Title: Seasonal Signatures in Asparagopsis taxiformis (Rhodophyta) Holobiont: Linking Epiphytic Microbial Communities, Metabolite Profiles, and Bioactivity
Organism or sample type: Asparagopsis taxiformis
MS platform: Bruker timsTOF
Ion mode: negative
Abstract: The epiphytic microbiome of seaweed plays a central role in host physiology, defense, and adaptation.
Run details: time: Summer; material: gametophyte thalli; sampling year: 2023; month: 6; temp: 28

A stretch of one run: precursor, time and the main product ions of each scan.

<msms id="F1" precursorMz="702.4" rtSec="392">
<mz_values>250.8 126.9 248.8 252.8 370.7 448.7 452.7 372.7 384.8 322.8</mz_values>
<intensity_values>1.000 0.817 0.550 0.442 0.383 0.367 0.358 0.333 0.325 0.317</intensity_values>
</msms>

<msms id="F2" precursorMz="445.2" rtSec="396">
<mz_values>126.9</mz_values>
<intensity_values>1.000</intensity_values>
</msms>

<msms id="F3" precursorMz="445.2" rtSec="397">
<mz_values>126.9</mz_values>
<intensity_values>1.000</intensity_values>
</msms>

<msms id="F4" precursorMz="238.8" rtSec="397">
<mz_values>224.0 238.8</mz_values>
<intensity_values>1.000 0.904</intensity_values>
</msms>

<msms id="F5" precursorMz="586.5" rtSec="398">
<mz_values>126.9 126.8 393.1</mz_values>
<intensity_values>1.000 0.087 0.081</intensity_values>
</msms>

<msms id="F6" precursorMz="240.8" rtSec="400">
<mz_values>240.8</mz_values>
<intensity_values>1.000</intensity_values>
</msms>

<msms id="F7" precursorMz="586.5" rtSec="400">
<mz_values>126.9 265.1</mz_values>
<intensity_values>1.000 0.092</intensity_values>
</msms>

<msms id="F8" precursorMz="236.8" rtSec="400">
<mz_values>236.8</mz_values>
<intensity_values>1.000</intensity_values>
</msms>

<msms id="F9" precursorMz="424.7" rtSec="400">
<mz_values>126.9 347.7</mz_values>
<intensity_values>1.000 0.302</intensity_values>
</msms>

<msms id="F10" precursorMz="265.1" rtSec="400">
<mz_values>265.1</mz_values>
<intensity_values>1.000</intensity_values>
</msms>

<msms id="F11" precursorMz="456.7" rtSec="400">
<mz_values>350.9 294.9</mz_values>
<intensity_values>1.000 0.544</intensity_values>
</msms>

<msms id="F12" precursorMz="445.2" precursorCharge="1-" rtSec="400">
<mz_values>126.9 277.2 280.8</mz_values>
<intensity_values>1.000 0.284 0.262</intensity_values>
</msms>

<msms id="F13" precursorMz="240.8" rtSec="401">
<mz_values>240.8 241.2</mz_values>
<intensity_values>1.000 0.248</intensity_values>
</msms>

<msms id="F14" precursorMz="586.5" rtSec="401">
<mz_values>126.9 160.9 422.8</mz_values>
<intensity_values>1.000 0.253 0.171</intensity_values>
</msms>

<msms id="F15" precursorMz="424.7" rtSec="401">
<mz_values>126.9</mz_values>
<intensity_values>1.000</intensity_values>
</msms>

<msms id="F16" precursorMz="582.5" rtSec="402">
<mz_values>126.9 422.8</mz_values>
<intensity_values>1.000 0.243</intensity_values>
</msms>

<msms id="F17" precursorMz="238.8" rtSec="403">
<mz_values>238.8</mz_values>
<intensity_values>1.000</intensity_values>
</msms>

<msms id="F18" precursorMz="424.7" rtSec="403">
<mz_values>126.9</mz_values>
<intensity_values>1.000</intensity_values>
</msms>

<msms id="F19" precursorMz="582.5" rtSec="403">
<mz_values>126.9</mz_values>
<intensity_values>1.000</intensity_values>
</msms>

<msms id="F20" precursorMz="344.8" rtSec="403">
<mz_values>261.1 126.9</mz_values>
<intensity_values>1.000 0.951</intensity_values>
</msms>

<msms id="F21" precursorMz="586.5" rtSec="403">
<mz_values>126.9</mz_values>
<intensity_values>1.000</intensity_values>
</msms>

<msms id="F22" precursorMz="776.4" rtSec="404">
<mz_values>126.9 446.8 444.8 250.8 510.7 252.8 494.7 618.6</mz_values>
<intensity_values>1.000 0.357 0.246 0.193 0.180 0.154 0.134 0.121</intensity_values>
</msms>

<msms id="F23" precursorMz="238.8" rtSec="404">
<mz_values>238.8</mz_values>
<intensity_values>1.000</intensity_values>
</msms>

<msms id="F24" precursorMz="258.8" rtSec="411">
<mz_values>120.9</mz_values>
<intensity_values>1.000</intensity_values>
</msms>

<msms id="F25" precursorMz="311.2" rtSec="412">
<mz_values>311.2 126.9 267.1 188.9</mz_values>
<intensity_values>1.000 0.386 0.279 0.240</intensity_values>
</msms>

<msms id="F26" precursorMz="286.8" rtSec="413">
<mz_values>287.2 120.9 258.8 241.2</mz_values>
<intensity_values>1.000 0.968 0.871 0.602</intensity_values>
</msms>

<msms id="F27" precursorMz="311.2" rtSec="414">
<mz_values>311.2</mz_values>
<intensity_values>1.000</intensity_values>
</msms>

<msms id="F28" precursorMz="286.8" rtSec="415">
<mz_values>259.8 258.8 286.7 183.2 118.9 120.9 223.2 102.0</mz_values>
<intensity_values>1.000 0.981 0.961 0.904 0.846 0.808 0.750 0.711</intensity_values>
</msms>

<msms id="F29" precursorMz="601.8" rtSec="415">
<mz_values>126.9 182.8</mz_values>
<intensity_values>1.000 0.271</intensity_values>
</msms>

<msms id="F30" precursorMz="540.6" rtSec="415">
<mz_values>126.9</mz_values>
<intensity_values>1.000</intensity_values>
</msms>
